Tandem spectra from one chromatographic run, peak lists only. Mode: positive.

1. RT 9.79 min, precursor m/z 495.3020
over 70%: 495.3023. 10 to 30%: 494.5679. up to 10%: 495.5699.

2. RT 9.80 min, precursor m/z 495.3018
over 70%: 495.3019. up to 10%: 492.5503 / 270.3159 / 184.0767 / 493.3107 / 363.1981.

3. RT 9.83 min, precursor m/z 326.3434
over 70%: 326.3432. 10 to 30%: 284.2975. up to 10%: 324.3254 / 74.0613 / 236.2377 / 184.0740 / 285.2930 / 251.9131 / 116.9713.

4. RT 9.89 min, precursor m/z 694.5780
over 70%: 694.5778. 10 to 30%: 184.0753. up to 10%: 638.4537 / 514.4597 / 414.3373 / 692.5076 / 146.9810 / 313.2729 / 412.3239 / 692.5583 / 415.3476 / 414.2896.

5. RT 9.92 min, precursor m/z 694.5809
over 70%: 694.5783. 10 to 30%: 184.0715. up to 10%: 514.4620 / 638.4559 / 415.3437 / 414.3365 / 691.4736 / 692.5556 / 675.4563 / 515.4622.

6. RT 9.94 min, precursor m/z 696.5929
over 70%: 184.0738. 30 to 70%: 696.5953 / 694.5790.

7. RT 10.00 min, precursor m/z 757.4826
over 70%: 184.0736 / 645.4858. 30 to 70%: 757.4839. 10 to 30%: 339.2908 / 646.4882 / 134.9829 / 623.5040. up to 10%: 647.4912 / 624.5100 / 649.5196 / 755.4594 / 340.2922 / 617.5500 / 501.2392 / 577.5184 / 353.3060 / 429.2377.

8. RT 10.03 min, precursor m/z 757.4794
over 70%: 184.0736. 30 to 70%: 645.4872 / 757.4788 / 646.4914. 10 to 30%: 339.2918 / 134.9828 / 623.5041. up to 10%: 755.4583 / 624.5071 / 647.4941 / 340.2939 / 617.5497 / 185.0773 / 416.2938 / 649.5196 / 501.2425 / 577.5232 / 353.3085.

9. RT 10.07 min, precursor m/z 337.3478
over 70%: 337.3444. 30 to 70%: 95.0866 / 184.0734 / 109.1022 / 81.0717 / 236.2383 / 85.1025 / 97.1035. 10 to 30%: 142.1226 / 335.1747 / 111.1169 / 264.2613.

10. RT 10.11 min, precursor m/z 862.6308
over 70%: 184.0737 / 264.2692. 30 to 70%: 520.5093. 10 to 30%: 521.5146 / 265.2727 / 862.6328 / 502.5018 / 282.2797. up to 10%: 844.6186 / 185.0775 / 845.6168 / 503.5032 / 252.2679 / 556.4808.

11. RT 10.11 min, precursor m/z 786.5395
over 70%: 786.5400. 30 to 70%: 184.0741 / 603.5365. 10 to 30%: 604.5417. up to 10%: 783.5039 / 605.5474 / 671.5013 / 185.0800 / 339.2900 / 784.4954 / 784.5803 / 672.5016 / 505.3380.

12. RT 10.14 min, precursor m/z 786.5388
over 70%: 786.5415. 30 to 70%: 184.0741. 10 to 30%: 603.5361. up to 10%: 604.5427 / 783.4883 / 672.5057 / 605.5497 / 671.5034 / 339.2907 / 185.0761 / 265.2558 / 783.5706 / 784.5863 / 784.5173 / 175.1339.

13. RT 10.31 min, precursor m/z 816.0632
over 70%: 816.0638 / 184.0734. up to 10%: 814.5477 / 185.0774 / 186.0780.

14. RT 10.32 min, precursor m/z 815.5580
over 70%: 815.5626 / 184.0739. up to 10%: 185.0769 / 812.6136.

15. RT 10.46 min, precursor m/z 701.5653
over 70%: 184.0738 / 264.2688. 10 to 30%: 520.5110 / 265.2726 / 282.2796. up to 10%: 252.2710 / 682.5609 / 521.5118 / 502.4999 / 185.0764 / 339.2924 / 683.5645 / 311.2563.

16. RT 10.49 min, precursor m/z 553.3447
over 70%: 497.2799. 30 to 70%: 498.2828. 10 to 30%: 550.6327 / 441.2187. up to 10%: 551.3502 / 551.6351.

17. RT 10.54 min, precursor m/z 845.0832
over 70%: 845.0829. up to 10%: 184.0746 / 843.5684 / 505.3350 / 621.4221 / 782.5689 / 545.4927 / 447.2903 / 117.0894 / 737.5187 / 244.1630 / 795.5527 / 563.3820 / 679.4690 / 599.4985 / 622.4295 / 175.1529 / 313.2021 / 371.2468 / 785.5697 / 146.9804 / 784.5653 / 564.3734 / 175.1298 / 546.4998 / 389.2475 / 679.4341 / 783.5714.

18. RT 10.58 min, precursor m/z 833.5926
over 70%: 184.0742. 10 to 30%: 389.2501 / 447.2917 / 505.3332 / 117.0927 / 175.1326 / 830.0567 / 621.4196 / 157.1207 / 233.1764 / 186.1252. up to 10%: 679.4637 / 563.3834 / 737.5103 / 773.5139 / 157.1062 / 331.2073 / 738.5157 / 651.5447 / 564.3793 / 185.0753 / 795.5495 / 448.2963 / 371.2422 / 830.5744 / 115.0744 / 206.1397 / 390.2539.

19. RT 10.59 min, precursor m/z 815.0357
over 70%: 815.0355. 30 to 70%: 184.0733. up to 10%: 185.0762 / 811.6036 / 792.0347 / 533.3287 / 591.3727 / 791.5219 / 792.5393 / 707.4598 / 87.0456 / 475.2889.

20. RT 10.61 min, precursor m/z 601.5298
over 70%: 601.5289. 10 to 30%: 557.4999. up to 10%: 558.5070.

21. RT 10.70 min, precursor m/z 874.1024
over 70%: 874.1027. 10 to 30%: 575.5029 / 184.0740. up to 10%: 872.5911 / 576.5090 / 563.3797 / 117.0927 / 621.4163 / 505.3332 / 760.5847 / 186.1231 / 389.2491 / 679.4662 / 206.1382 / 206.0987 / 794.5270 / 795.5510 / 680.4883 / 761.5957.

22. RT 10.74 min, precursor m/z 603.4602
over 70%: 603.4601. 30 to 70%: 601.5298. 10 to 30%: 601.4464 / 265.1789 / 339.2990.

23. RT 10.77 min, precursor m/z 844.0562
over 70%: 844.0579. up to 10%: 417.2471 / 184.0741 / 475.2881 / 649.4119 / 533.3389 / 821.0541 / 591.3670 / 820.5418 / 766.4974 / 823.5314 / 200.1221 / 87.0454 / 707.4554 / 841.5686 / 821.5826 / 723.4900 / 319.2130 / 359.1974 / 476.2903 / 117.0921 / 650.4104 / 765.4904 / 841.0626 / 821.5400 / 782.5214 / 203.1311 / 258.1659.

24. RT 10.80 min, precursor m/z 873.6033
over 70%: 873.6038. up to 10%: 184.0748 / 505.3337 / 575.5140 / 563.3779 / 679.4608 / 186.1231 / 175.1340 / 447.3001 / 157.1003 / 576.5108 / 844.0505 / 621.4266 / 135.1190 / 737.5083 / 118.0948 / 532.4672 / 575.4280 / 795.5392.

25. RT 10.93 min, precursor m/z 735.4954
over 70%: 184.0738. 30 to 70%: 623.5049. 10 to 30%: 313.2742 / 169.0255 / 624.5052. up to 10%: 311.2383 / 385.2742.

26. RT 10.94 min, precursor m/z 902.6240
over 70%: 902.6241. up to 10%: 601.5206 / 602.5247 / 621.4206 / 326.0674 / 679.4580 / 853.5706 / 505.3357 / 737.4987 / 184.0760 / 738.5143 / 447.2966 / 215.1429 / 703.4711 / 900.6545 / 563.3835 / 176.1383 / 575.5005.

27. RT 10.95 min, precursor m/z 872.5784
over 70%: 872.5774. up to 10%: 184.0760 / 707.4598 / 475.2864 / 591.3665 / 200.1180 / 850.0731 / 650.4124 / 849.5740 / 870.1060 / 649.4089 / 157.1223 / 765.5059 / 87.0450 / 533.3293 / 417.2523 / 203.1302 / 476.2942 / 823.5431 / 418.2560 / 870.5986 / 99.0810 / 319.2189 / 359.2050 / 766.4990 / 534.3361 / 261.1713 / 316.2059.

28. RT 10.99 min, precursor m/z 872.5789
over 70%: 872.5756. up to 10%: 649.4229 / 870.5945 / 417.2512 / 184.0750 / 533.3227 / 850.5618 / 707.4589 / 87.0441 / 765.5045 / 850.0784 / 157.1221 / 261.1718.

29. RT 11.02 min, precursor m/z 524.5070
over 70%: 250.2548. 10 to 30%: 268.2646 / 251.2591. up to 10%: 238.2530 / 264.2688.

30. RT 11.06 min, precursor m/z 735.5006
over 70%: 184.0739 / 623.5026. 30 to 70%: 313.2737 / 624.5092 / 169.0267. 10 to 30%: 311.2383 / 293.2245 / 385.2774. up to 10%: 367.2640 / 314.2762 / 112.9997 / 143.0850 / 215.1842 / 407.2622 / 175.1483 / 625.5124 / 383.2583 / 620.4787 / 213.1623 / 227.1807 / 119.0866 / 145.1003 / 269.2310 / 133.1029 / 171.1160 / 185.1325 / 187.0353 / 239.2408.

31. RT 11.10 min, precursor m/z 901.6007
over 70%: 901.5983. up to 10%: 87.0443 / 475.2924 / 591.3710 / 533.3365 / 899.6177 / 649.4125 / 601.5255 / 597.5191 / 879.0917 / 765.4949 / 899.1302 / 417.2465 / 200.1225 / 203.1274 / 707.4485 / 188.0950 / 650.4239 / 157.1219 / 602.5195 / 823.5607 / 878.5842 / 206.1400 / 708.4599 / 592.3792 / 359.2045 / 547.4666 / 576.5059.

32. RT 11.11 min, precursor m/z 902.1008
over 70%: 902.0992. up to 10%: 475.2876 / 601.5249 / 649.4135 / 591.3722 / 533.3312 / 417.2415 / 418.2455 / 707.4503 / 708.4621 / 650.4018 / 765.4944 / 899.6248 / 200.1229 / 879.0934 / 823.5294 / 473.2790 / 881.5751 / 824.5422 / 575.5111 / 534.3380 / 598.5188 / 900.1294 / 899.1279 / 547.4742 / 766.5113 / 258.1638 / 261.1702.

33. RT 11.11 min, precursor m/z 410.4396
over 70%: 410.4387. 30 to 70%: 408.4203. up to 10%: 186.1866 / 156.1378 / 242.2476 / 214.2159 / 200.2038 / 186.2204 / 85.1005 / 242.2839 / 256.2616 / 88.0779.

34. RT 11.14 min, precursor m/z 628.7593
over 70%: 628.7598. up to 10%: 625.3796 / 589.5226 / 505.3425 / 625.2911.

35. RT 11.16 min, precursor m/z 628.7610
over 70%: 628.7604. up to 10%: 447.2863 / 505.3388 / 563.3748 / 389.2529 / 585.5430 / 622.4210 / 625.3912 / 625.2899.

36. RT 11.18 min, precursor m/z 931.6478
over 70%: 931.6426. up to 10%: 326.0629 / 621.4217 / 184.0732 / 290.0422 / 737.4947 / 563.3792 / 206.1380 / 505.3332 / 625.5044 / 186.1263 / 902.1115 / 795.5355 / 627.5444 / 729.4832 / 447.3001 / 679.4479.

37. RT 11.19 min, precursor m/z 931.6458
over 70%: 931.6424. up to 10%: 326.0643 / 184.0742 / 290.0413 / 679.4626 / 621.4234 / 157.1229 / 737.5070 / 308.0533 / 627.5336 / 563.3796 / 729.4877 / 929.1472 / 738.5005 / 795.5465 / 331.2155 / 505.3296 / 622.4188 / 175.1348 / 447.2989.

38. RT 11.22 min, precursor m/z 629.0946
over 70%: 629.0948. up to 10%: 447.2928 / 389.2547 / 474.3068 / 115.9641 / 438.2945 / 530.3666 / 586.4315 / 448.2934 / 621.4120 / 563.3649 / 624.4911 / 467.2895 / 626.3145 / 496.3258.

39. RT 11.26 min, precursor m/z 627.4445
over 70%: 624.0313. 30 to 70%: 624.3788. 10 to 30%: 625.3946 / 625.3111 / 389.2537 / 560.5051 / 613.4083 / 625.0329 / 505.3441 / 342.2212 / 351.2269 / 447.2984.

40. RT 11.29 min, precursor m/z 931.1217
over 70%: 931.1208. up to 10%: 591.3689 / 707.4686 / 533.3279 / 475.2919 / 823.5377 / 417.2452 / 326.0659 / 765.5045 / 157.1219 / 649.4241 / 184.0706 / 928.1490 / 229.1418 / 928.6393 / 881.5821 / 766.5125 / 708.4589 / 476.2901 / 709.4670 / 175.1304 / 290.0390 / 308.0502 / 824.5452 / 929.1420.

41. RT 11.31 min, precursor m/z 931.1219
over 70%: 931.1190. up to 10%: 591.3738 / 200.1225 / 417.2468 / 707.4518 / 649.4064 / 326.0638 / 928.1492 / 929.1500 / 928.6540 / 533.3268 / 881.5765 / 766.5005 / 823.5466 / 592.3733 / 319.2113 / 290.0439 / 475.2875 / 928.6097 / 765.4921 / 929.6094 / 117.0934.

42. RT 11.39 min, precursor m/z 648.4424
over 70%: 648.4424. up to 10%: 264.2696 / 560.5087 / 114.0661 / 447.2975 / 645.5452 / 563.3802 / 115.9676.

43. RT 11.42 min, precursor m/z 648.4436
over 70%: 648.4420. up to 10%: 447.2941 / 467.3015 / 525.3593 / 409.2682 / 264.2715 / 380.2384 / 505.3388 / 496.3311 / 587.4680 / 114.0674 / 438.2924 / 215.1456.

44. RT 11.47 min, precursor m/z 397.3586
over 70%: 397.3589. 10 to 30%: 187.1247. up to 10%: 382.3279 / 188.1270 / 115.9677.

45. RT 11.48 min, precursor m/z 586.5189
over 70%: 586.5192. up to 10%: 264.2665.

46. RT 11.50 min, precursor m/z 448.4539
over 70%: 448.4527. 10 to 30%: 196.1696. up to 10%: 320.3383 / 322.3091 / 445.2472 / 336.3272 / 446.2382.

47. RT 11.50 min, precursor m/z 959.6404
over 70%: 959.6396. up to 10%: 957.6636 / 957.1712 / 533.3306 / 765.4989 / 591.3751 / 707.4506 / 649.4013 / 881.5917 / 115.0776 / 417.2291 / 936.6328 / 157.1204 / 200.1246 / 99.0800 / 824.5387 / 956.5485 / 87.0466 / 766.5121 / 939.6215.

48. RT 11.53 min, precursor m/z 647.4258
over 70%: 647.4261. 10 to 30%: 632.0908. up to 10%: 264.2676 / 645.4393 / 447.2945 / 452.2823 / 409.7732.

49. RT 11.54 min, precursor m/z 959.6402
over 70%: 959.6411. up to 10%: 200.1237 / 591.3724 / 765.4963 / 957.6702 / 117.0907 / 417.2483 / 229.1437 / 533.3281 / 707.4554 / 956.5588 / 157.1218 / 475.2785 / 823.5447.

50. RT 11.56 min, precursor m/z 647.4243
over 70%: 647.4225. 10 to 30%: 632.0885. up to 10%: 645.4641.

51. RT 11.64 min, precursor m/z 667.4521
over 70%: 667.4529. up to 10%: 651.7720 / 447.3028 / 651.4309 / 665.4955 / 601.4780 / 475.2872.

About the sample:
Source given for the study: food metagenome
Acquired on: maXis
Study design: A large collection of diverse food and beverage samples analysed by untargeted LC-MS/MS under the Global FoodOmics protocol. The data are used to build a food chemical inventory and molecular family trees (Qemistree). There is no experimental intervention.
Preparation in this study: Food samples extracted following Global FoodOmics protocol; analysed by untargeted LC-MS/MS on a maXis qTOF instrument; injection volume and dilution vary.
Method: dilution 5x
Material: beef 10
Dataset: GFOP - subsets - Qemistree
Repository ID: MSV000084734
